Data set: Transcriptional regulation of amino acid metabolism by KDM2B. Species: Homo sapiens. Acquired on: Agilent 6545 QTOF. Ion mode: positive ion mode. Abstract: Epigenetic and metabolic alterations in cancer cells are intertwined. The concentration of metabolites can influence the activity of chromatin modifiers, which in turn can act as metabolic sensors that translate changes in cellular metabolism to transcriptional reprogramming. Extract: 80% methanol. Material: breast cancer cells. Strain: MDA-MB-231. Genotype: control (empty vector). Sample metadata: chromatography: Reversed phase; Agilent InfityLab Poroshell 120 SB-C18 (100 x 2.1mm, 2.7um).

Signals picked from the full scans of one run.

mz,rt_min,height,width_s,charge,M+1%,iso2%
389.879,1.21,1.5e6,3,-,-,-
306.957,1.21,1.4e6,3,-,-,-
447.838,1.21,1.3e6,2,-,-,-
445.840,1.21,1.2e6,3,-,-,-
287.938,1.21,1.1e6,3,-,-,-
604.570,1.21,1.1e6,4,-,-,-
308.953,1.21,9.8e5,3,-,-,-
124.937,1.21,9.1e5,7,-,-,-
379.930,1.21,7.9e5,3,-,-,-
250.995,1.21,7.6e5,4,-,-,-
366.912,1.21,7.6e5,3,-,-,-
563.753,1.21,7.2e5,3,-,-,-
345.897,1.21,7.1e5,2,-,-,-
505.796,1.21,6.3e5,3,-,-,-
155.042,1.21,6.2e5,4,-,-,-
381.927,1.21,5.9e5,3,-,-,-
503.798,1.21,5.5e5,3,-,-,-
844.440,1.21,5.0e5,4,-,-,-
842.444,1.21,4.8e5,4,-,-,-
436.883,1.21,4.6e5,3,-,-,-
426.915,1.21,3.9e5,4,-,-,-
399.905,1.21,3.7e5,2,-,-,-
846.437,1.21,3.6e5,5,-,-,-
177.024,1.21,3.2e5,6,-,-,-
457.864,1.21,3.1e5,3,-,-,-
460.910,1.21,2.9e5,3,-,-,-
428.913,1.21,2.5e5,3,-,-,-
307.653,1.21,1.9e5,4,-,-,-
378.924,1.22,1.4e6,3,-,-,-
296.065,1.22,1.3e6,5,-,-,-
284.888,1.22,1.2e6,6,-,-,-
151.048,1.22,1.2e6,5,-,-,-
106.050,1.22,1.2e6,4,-,-,-
449.881,1.22,1.1e6,4,-,-,-
205.068,1.22,1.1e6,6,-,-,-
368.957,1.22,1.0e6,3,-,-,-
451.879,1.22,9.8e5,3,-,-,-
399.144,1.22,9.7e5,3,-,-,-
393.920,1.22,8.4e5,3,-,-,-
509.837,1.22,8.0e5,3,-,-,-
349.938,1.22,7.7e5,5,-,-,-
438.928,1.22,7.5e5,5,-,-,-
229.979,1.22,7.1e5,5,-,-,-
569.839,1.22,6.1e5,3,-,-,-
246.180,1.22,5.8e5,3,-,-,-
440.925,1.22,5.0e5,4,-,-,-
383.971,1.22,4.6e5,4,-,-,-
347.995,1.22,4.2e5,3,-,-,-
375.090,1.22,4.1e5,4,-,-,-
441.931,1.22,4.0e5,5,-,-,-
341.946,1.22,3.7e5,3,-,-,-
556.841,1.22,3.6e5,3,-,-,-
166.934,1.22,3.5e5,3,-,-,-
252.107,1.22,3.4e5,5,-,-,-
396.009,1.22,3.3e5,4,-,-,-
513.879,1.22,3.0e5,4,-,-,-
238.044,1.22,2.8e5,7,-,-,-
355.946,1.22,2.7e5,5,-,-,-
289.016,1.23,1.5e6,4,-,-,-
372.087,1.23,1.4e6,4,-,-,-
361.058,1.23,1.1e6,4,-,-,-
283.988,1.23,1.0e6,4,-,-,-
404.847,1.23,9.5e5,7,-,-,-
511.882,1.23,8.6e5,5,-,-,-
108.011,1.23,7.3e5,5,-,-,-
503.000,1.23,6.6e5,3,-,-,-
408.975,1.23,6.1e5,4,-,-,-
524.981,1.23,5.9e5,3,-,-,-
400.049,1.23,4.6e5,5,-,-,-
349.122,1.23,4.4e5,3,-,-,-
462.805,1.23,4.2e5,3,-,-,-
216.062,1.23,4.0e5,3,-,-,-
407.897,1.23,3.6e5,5,-,-,-
480.033,1.23,3.2e5,3,-,-,-
495.047,1.23,2.9e5,3,-,-,-
160.920,1.23,2.8e5,7,-,-,-
297.967,1.23,2.6e5,3,-,-,-
353.107,1.23,2.5e5,3,-,-,-
475.904,1.23,2.2e5,3,-,-,-
300.862,1.23,2.2e5,7,-,-,-
167.081,1.23,2.1e5,3,-,-,-
595.863,1.23,1.6e5,5,-,-,-
85.029,1.24,1.3e6,7,-,-,-
87.044,1.24,1.1e6,4,-,-,-
100.989,1.24,1.0e6,3,-,-,-
339.076,1.24,9.8e5,4,-,-,-
327.956,1.24,9.2e5,5,-,-,-
254.149,1.24,7.2e5,3,-,-,-
481.017,1.24,6.7e5,3,-,-,-
94.065,1.24,5.0e5,3,-,-,-
386.993,1.24,4.6e5,3,-,-,-
600.975,1.24,4.5e5,3,-,-,-
378.068,1.24,3.9e5,4,-,-,-
447.915,1.24,3.7e5,3,-,-,-
560.781,1.24,2.7e5,5,-,-,-
233.062,1.24,1.9e5,9,-,-,-
183.086,1.24,1.6e5,3,-,-,-
399.015,1.24,1.6e5,3,-,-,-
283.018,1.24,1.6e5,5,-,-,-
350.105,1.25,1.3e6,4,-,-,-
551.899,1.25,1.1e6,4,-,-,-
331.111,1.25,1.1e6,5,-,-,-
338.901,1.25,1.1e6,3,-,-,-
480.842,1.25,9.6e5,3,-,-,-
86.060,1.25,9.5e5,5,-,-,-
573.882,1.25,9.5e5,4,-,-,-
420.988,1.25,8.2e5,3,-,-,-
529.918,1.25,8.1e5,3,-,-,-
305.974,1.25,7.4e5,4,-,-,-
398.838,1.25,6.4e5,4,-,-,-
317.094,1.25,6.4e5,3,-,-,-
507.937,1.25,6.0e5,3,-,-,-
458.860,1.25,6.0e5,3,-,-,-
97.029,1.25,5.5e5,5,-,-,-
437.052,1.25,5.5e5,3,-,-,-
440.823,1.25,5.3e5,5,-,-,-
279.047,1.25,5.3e5,3,-,-,-
622.783,1.25,5.0e5,3,-,-,-
459.035,1.25,4.9e5,4,-,-,-
445.972,1.25,4.7e5,3,-,-,-
671.858,1.25,4.5e5,3,-,-,-
693.839,1.25,4.3e5,3,-,-,-
485.954,1.25,4.2e5,3,-,-,-
469.897,1.25,4.1e5,5,-,-,-
557.013,1.25,3.5e5,3,-,-,-
423.990,1.25,3.3e5,3,-,-,-
470.064,1.25,3.2e5,3,-,-,-
316.111,1.25,3.2e5,3,-,-,-
578.994,1.25,3.0e5,3,-,-,-
562.929,1.25,3.0e5,3,-,-,-
244.896,1.25,2.8e5,3,-,-,-
543.949,1.25,2.4e5,3,-,-,-
540.947,1.25,2.4e5,3,-,-,-
565.932,1.25,2.2e5,3,-,-,-
589.855,1.25,2.0e5,3,-,-,-
492.045,1.25,1.9e5,3,-,-,-
742.739,1.25,1.8e5,3,-,-,-
136.048,1.26,1.3e6,4,-,-,-
113.000,1.26,1.0e6,5,-,-,-
301.028,1.26,8.8e5,5,-,-,-
442.970,1.26,7.8e5,5,-,-,-
502.824,1.26,7.8e5,5,-,-,-
187.000,1.26,6.3e5,5,-,-,-
139.086,1.26,6.0e5,4,-,-,-
600.800,1.26,5.4e5,3,-,-,-
103.039,1.26,4.6e5,19,-,-,-
649.877,1.26,4.3e5,3,-,-,-
271.053,1.26,3.7e5,4,-,-,-
166.053,1.26,3.5e5,5,-,-,-
627.895,1.26,3.5e5,3,-,-,-
500.780,1.26,2.5e5,7,-,-,-
605.911,1.26,2.5e5,3,-,-,-
567.873,1.26,2.3e5,4,-,-,-
191.146,1.26,2.3e5,15,-,-,-
706.063,1.26,2.2e5,4,-,-,-
241.970,1.26,2.1e5,3,-,-,-
524.806,1.26,2.0e5,5,-,-,-
498.025,1.26,1.7e5,3,-,-,-
560.885,1.26,1.6e5,3,-,-,-
180.086,1.27,1.6e6,10,-,-,-
245.135,1.27,1.1e6,3,-,-,-
173.164,1.27,5.7e5,3,-,-,-
282.118,1.28,1.0e6,5,-,-,-
229.129,1.28,6.5e5,3,-,-,-
292.102,1.28,3.7e5,8,-,-,-
389.179,1.28,3.1e5,4,-,-,-
235.092,1.30,8.4e5,5,-,-,-
227.063,1.30,4.5e5,3,-,-,-
257.073,1.30,3.9e5,5,-,-,-
285.069,1.30,3.6e5,10,-,-,-
315.142,1.30,3.5e5,3,-,-,-
452.054,1.30,3.2e5,5,-,-,-
750.028,1.30,2.9e5,9,-,-,-
355.987,1.30,1.8e5,3,-,-,-
520.764,1.30,1.6e5,7,-,-,-
115.037,1.31,1.3e6,4,-,-,-
404.025,1.31,3.8e5,6,-,-,-
362.984,1.31,2.7e5,10,-,-,-
173.042,1.31,2.5e5,7,-,-,-
494.740,1.31,2.3e5,5,-,-,-
432.740,1.31,2.3e5,7,-,-,-
315.969,1.31,2.1e5,5,-,-,-
332.911,1.31,2.0e5,5,-,-,-
518.719,1.31,1.9e5,4,-,-,-
328.756,1.31,1.9e5,3,-,-,-
489.114,1.31,1.9e5,5,-,-,-
343.106,1.31,1.7e5,10,-,-,-
913.948,1.31,1.6e5,3,-,-,-
196.865,1.32,1.4e6,6,-,-,-
205.081,1.32,9.2e5,3,-,-,-
354.077,1.32,7.9e5,5,1,10,-
338.805,1.32,5.5e5,4,-,-,-
426.007,1.32,4.9e5,6,-,-,-
374.782,1.32,4.5e5,5,-,-,-
302.037,1.32,4.4e5,4,-,-,-
312.781,1.32,4.3e5,6,-,-,-
447.989,1.32,4.1e5,4,-,-,-
398.760,1.32,3.8e5,3,-,-,-
196.073,1.32,3.6e5,5,-,-,-
342.970,1.32,3.5e5,3,-,-,-
260.053,1.32,3.0e5,5,-,-,-
98.060,1.32,2.9e5,8,-,-,-
364.037,1.32,2.8e5,5,-,-,-
412.035,1.32,2.5e5,4,-,-,-
474.035,1.32,2.4e5,5,-,-,-
234.935,1.32,2.2e5,5,-,-,-
406.949,1.32,1.7e5,4,-,-,-
469.970,1.32,1.6e5,3,-,-,-
384.966,1.32,1.6e5,7,-,-,-
223.012,1.33,1.1e6,4,-,-,-
337.160,1.33,1.0e6,5,1,16,-
222.097,1.33,6.3e5,7,-,-,-
212.953,1.33,6.3e5,6,-,-,-
163.060,1.33,5.0e5,30,-,-,-
172.152,1.33,3.5e5,9,-,-,-
181.987,1.33,3.5e5,5,-,-,-
266.849,1.33,3.4e5,5,-,-,-
370.740,1.33,2.4e5,6,-,-,-
253.969,1.33,2.4e5,3,-,-,-
396.763,1.33,1.9e5,5,-,-,-
275.951,1.33,1.7e5,4,-,-,-
209.059,1.34,1.0e6,5,-,-,-
119.019,1.34,3.8e5,4,-,-,-
181.044,1.34,3.7e5,3,-,-,-
167.031,1.34,3.7e5,8,-,-,-
277.089,1.34,3.6e5,5,-,-,-
280.970,1.34,3.2e5,3,-,-,-
228.021,1.34,2.4e5,3,-,-,-
217.993,1.34,2.2e5,6,-,-,-
105.003,1.34,2.2e5,7,-,-,-
430.696,1.34,1.6e5,6,-,-,-
204.086,1.35,1.4e6,5,-,-,-
163.976,1.35,8.5e5,6,-,-,-
193.131,1.35,4.0e5,4,-,-,-
214.969,1.35,2.7e5,7,-,-,-
791.949,1.35,2.3e5,5,-,-,-
298.100,1.35,2.2e5,5,-,-,-
264.852,1.35,2.2e5,5,-,-,-
449.076,1.35,2.1e5,3,-,-,-
892.289,1.35,1.6e5,5,-,-,-
216.922,1.36,1.1e6,5,-,-,-
731.991,1.36,7.1e5,5,1,26,31
772.011,1.36,6.7e5,8,1,30,-
448.973,1.36,6.6e5,7,-,-,-
793.992,1.36,5.9e5,6,-,-,-
172.004,1.36,5.6e5,3,-,-,-
427.094,1.36,4.6e5,5,-,-,-
611.026,1.36,4.6e5,7,1,24,-
226.951,1.36,4.5e5,5,-,-,-
789.951,1.36,3.8e5,3,-,-,-
668.025,1.36,3.7e5,4,-,-,-
232.025,1.36,3.6e5,8,-,-,-
470.954,1.36,3.5e5,5,-,-,-
241.079,1.36,3.5e5,5,-,-,-
218.919,1.36,3.4e5,5,-,-,-
690.007,1.36,3.1e5,6,-,-,-
178.071,1.36,2.6e5,7,-,-,-
633.007,1.36,2.6e5,6,-,-,-
393.052,1.36,2.1e5,3,-,-,-
851.949,1.36,2.0e5,6,-,-,-
646.043,1.36,1.8e5,10,-,-,-
742.021,1.36,1.6e5,4,-,-,-
175.090,1.38,1.0e6,8,-,-,-
330.138,1.38,8.3e5,5,-,-,-
426.991,1.38,8.2e5,15,-,-,-
150.022,1.38,8.1e5,3,-,-,-
589.044,1.38,4.6e5,8,1,17,-
663.042,1.38,3.2e5,3,2,70,-
641.060,1.38,3.1e5,3,-,-,-
242.063,1.38,2.9e5,5,-,-,-
351.068,1.38,2.7e5,5,-,-,-
728.047,1.38,2.1e5,3,-,-,-
652.553,1.38,2.1e5,4,-,-,-
384.149,1.38,1.7e5,5,-,-,-
573.947,1.39,1.3e6,3,1,14,-
406.132,1.39,8.9e5,3,-,-,-
246.090,1.39,8.0e5,3,1,10,-
365.105,1.39,7.0e5,3,1,13,-
255.097,1.39,5.7e5,5,-,-,-
595.930,1.39,5.0e5,2,-,-,-
189.073,1.39,4.8e5,3,-,-,-
568.184,1.39,4.1e5,5,1,20,-
154.097,1.39,3.4e5,3,-,-,-
602.010,1.39,3.0e5,2,-,-,-
671.924,1.39,2.5e5,8,-,-,-
527.157,1.39,2.3e5,4,-,-,-
730.238,1.39,2.0e5,3,-,-,-
360.149,1.39,2.0e5,3,-,-,-
584.089,1.39,1.7e5,14,-,-,-
263.087,1.40,8.9e5,6,-,-,-
569.977,1.40,7.4e5,4,-,-,-
625.115,1.40,5.8e5,6,-,-,-
604.043,1.40,5.4e5,3,-,-,-
254.607,1.40,5.2e5,4,-,-,-
368.022,1.40,4.5e5,3,-,-,-
978.995,1.40,4.2e5,3,1,26,-
190.118,1.40,4.1e5,3,-,-,-
214.089,1.40,3.7e5,7,-,-,-
649.943,1.40,3.1e5,8,-,-,-
921.013,1.40,2.8e5,3,-,-,-
1057.100,1.40,2.6e5,3,-,-,-
599.948,1.40,2.1e5,4,-,-,-
764.550,1.40,2.1e5,3,-,-,-
186.077,1.40,2.0e5,3,-,-,-
511.984,1.40,2.0e5,4,-,-,-
567.940,1.40,1.9e5,8,-,-,-
508.206,1.40,1.8e5,3,-,-,-
441.171,1.40,1.7e5,4,-,-,-
855.065,1.41,1.5e6,3,1,25,-
877.048,1.41,1.4e6,3,1,22,-
582.059,1.41,1.3e6,3,1,16,-
276.119,1.41,1.3e6,7,-,-,-
238.037,1.41,1.3e6,3,-,-,-
231.097,1.41,1.1e6,3,-,-,-
381.149,1.41,8.4e5,3,-,-,-
176.091,1.41,8.0e5,3,-,-,-
210.043,1.41,6.7e5,4,-,-,-
333.176,1.41,6.7e5,3,-,-,-
899.028,1.41,6.6e5,3,-,-,-
172.120,1.41,6.2e5,3,2,24,-
957.013,1.41,6.1e5,3,-,-,-
547.995,1.41,6.0e5,4,-,-,-
216.029,1.41,5.4e5,8,-,-,-
216.631,1.41,5.2e5,3,-,-,-
549.970,1.41,5.1e5,3,-,-,-
935.030,1.41,4.8e5,3,-,-,-
382.134,1.41,4.7e5,3,-,-,-
314.084,1.41,4.7e5,3,-,-,-
422.036,1.41,4.6e5,16,-,-,-
306.129,1.41,4.5e5,3,-,-,-
343.234,1.41,4.3e5,4,1,18,-
363.187,1.41,4.0e5,3,-,-,-
405.009,1.41,3.2e5,12,-,-,-
357.249,1.41,3.0e5,3,-,-,-
200.175,1.41,2.9e5,8,-,-,-
703.515,1.41,2.8e5,3,-,-,-
344.067,1.41,2.6e5,3,-,-,-
286.104,1.41,2.6e5,3,-,-,-
773.071,1.41,2.4e5,3,-,-,-
594.993,1.41,2.3e5,3,-,-,-
254.133,1.41,2.3e5,3,-,-,-
442.155,1.41,2.3e5,3,-,-,-
473.118,1.41,2.2e5,3,-,-,-
532.186,1.41,2.1e5,3,-,-,-
290.134,1.41,2.1e5,3,-,-,-
233.149,1.41,1.9e5,3,-,-,-
725.498,1.41,1.9e5,3,-,-,-
440.097,1.41,1.9e5,3,-,-,-
461.008,1.41,1.9e5,3,-,-,-
244.979,1.41,1.8e5,3,-,-,-
320.108,1.41,1.6e5,4,-,-,-
516.009,1.41,1.6e5,3,-,-,-
104.071,1.42,1.5e6,3,-,-,-
228.097,1.42,1.4e6,4,-,-,-
249.108,1.42,1.3e6,4,-,-,-
347.156,1.42,1.1e6,3,-,-,-
222.997,1.42,8.8e5,3,-,-,-
215.046,1.42,8.1e5,3,-,-,-
526.953,1.42,7.0e5,6,-,-,-
164.091,1.42,5.3e5,21,-,-,-
217.118,1.42,3.6e5,3,-,-,-
893.045,1.42,3.4e5,3,-,-,-
268.610,1.42,2.7e5,3,-,-,-
871.061,1.42,2.7e5,3,-,-,-
274.187,1.42,2.1e5,4,-,-,-
292.102,1.42,2.1e5,4,-,-,-
507.259,1.42,1.8e5,5,-,-,-
199.032,1.43,1.4e6,4,-,-,-
220.024,1.43,1.0e6,3,-,-,-
177.050,1.43,9.4e5,4,-,-,-
744.081,1.43,7.8e5,5,1,23,-
606.022,1.43,5.2e5,3,1,17,-
628.004,1.43,5.0e5,3,1,16,-
372.545,1.43,4.9e5,5,-,-,-
348.140,1.43,3.7e5,3,-,-,-
665.982,1.43,2.6e5,3,-,-,-
545.959,1.43,2.2e5,7,-,-,-
236.149,1.43,1.9e5,4,-,-,-
272.171,1.43,1.7e5,4,-,-,-
796.034,1.43,1.7e5,3,-,-,-
271.089,1.43,1.5e5,6,-,-,-
280.138,1.44,1.1e6,4,1,12,-
487.995,1.44,1.0e6,5,1,12,-
172.984,1.44,9.5e5,3,-,-,-
152.055,1.44,9.5e5,4,-,-,-
250.085,1.44,4.1e5,3,-,-,-
499.115,1.44,4.0e5,4,-,-,-
766.064,1.44,3.1e5,5,-,-,-
484.116,1.44,2.5e5,3,-,-,-
774.054,1.44,2.3e5,3,-,-,-
361.171,1.44,2.2e5,3,-,-,-
113.060,1.44,2.0e5,18,-,-,-
565.965,1.44,1.9e5,5,-,-,-
707.969,1.44,1.8e5,5,-,-,-
218.980,1.44,1.7e5,3,-,-,-
437.133,1.44,1.7e5,5,-,-,-
293.170,1.44,1.7e5,5,-,-,-
685.988,1.44,1.6e5,3,-,-,-
334.996,1.45,1.4e6,3,-,-,-
487.115,1.45,1.2e6,6,1,19,9
